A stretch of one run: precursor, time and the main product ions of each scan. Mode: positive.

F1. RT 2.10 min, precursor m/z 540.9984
118.9470:13
136.9627:11
154.9701:14
219.1036:11
262.9876:35
280.9975:62
332.9934:11
342.9815:39
360.9904:95
384.9743:14
402.9842:100
403.9885:15
420.9952:59
462.9917:14

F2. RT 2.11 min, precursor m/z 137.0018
76.9979:7
77.9891:9
82.9406:5
86.0030:38
86.9918:66
87.8944:4
95.0096:100
95.9990:65
97.0008:11
104.0137:34
108.0137:7
116.0060:20
118.9492:6
125.0107:7

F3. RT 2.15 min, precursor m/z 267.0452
79.0196:56
98.9747:27
128.9855:42
146.9967:25
215.0027:25
221.0119:36
223.0262:32
232.0022:34
233.0121:43
239.0235:94
249.0084:37
250.0125:69
251.0247:100
252.0243:33

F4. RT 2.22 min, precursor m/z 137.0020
76.9980:10
77.9882:23
78.9927:7
86.0027:22
86.9921:68
87.9160:6
87.9271:7
95.0095:94
95.9986:100
99.0027:7
104.0140:68
106.9996:10
116.0068:14
116.0610:6

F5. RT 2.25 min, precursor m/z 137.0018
77.9868:51
78.9957:5
80.0066:3
86.0028:25
86.9923:93
87.9923:6
95.0090:100
95.9997:95
97.0019:3
102.9594:11
104.0144:50
108.0060:4
116.0056:25
118.0036:3

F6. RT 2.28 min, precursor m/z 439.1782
79.0202:95
80.0204:6
81.0150:5
129.0704:9
131.0851:11
141.0733:7
159.0820:8
169.0625:7
174.0682:20
186.0693:8
189.0919:42
201.0883:10
219.1025:100
220.1026:5

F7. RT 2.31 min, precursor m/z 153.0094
72.9360:13
78.9960:33
88.9925:18
90.9798:17
97.0062:100
101.0137:24
104.9968:37
108.9888:49
109.0115:34
132.0162:21
138.9988:33
140.9800:50
141.0173:52
141.9908:21

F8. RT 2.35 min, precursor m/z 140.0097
78.9941:47
88.9876:10
90.9695:15
97.0083:100
99.0035:69
104.9555:8
106.9533:8
115.0167:11
121.9957:10
122.9791:11
124.9647:50
125.9780:21
129.9650:9
131.1757:8

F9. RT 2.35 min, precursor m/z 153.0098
78.9973:64
90.9790:13
97.0066:100
101.0131:63
104.9597:12
104.9939:36
108.9928:21
110.0177:51
115.0063:10
118.0157:11
123.0074:41
140.9796:21
141.0165:41
150.9656:10

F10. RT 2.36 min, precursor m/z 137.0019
77.0002:10
77.9872:21
78.9920:7
86.0020:14
86.9920:98
95.0084:100
95.9976:76
97.0005:6
97.9943:8
102.9532:12
104.0151:35
107.0076:6
116.0066:9
119.9162:5

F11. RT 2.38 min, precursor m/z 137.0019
77.9877:24
81.9624:6
86.0043:36
86.9928:79
87.9864:16
87.9976:20
94.9868:6
95.0082:100
95.9983:97
97.0017:22
104.0143:67
108.0145:5
116.0042:26
125.0126:10

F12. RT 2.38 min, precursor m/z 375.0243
70.9790:38
134.9790:26
152.9885:52
167.0056:16
170.9994:39
181.0163:14
193.0184:32
211.0288:84
229.0404:100
255.0186:57
271.0283:26
273.0258:21
289.0381:30
315.0232:50

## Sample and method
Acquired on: Maxis II HD Bruker q-TOF
Run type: standard
Data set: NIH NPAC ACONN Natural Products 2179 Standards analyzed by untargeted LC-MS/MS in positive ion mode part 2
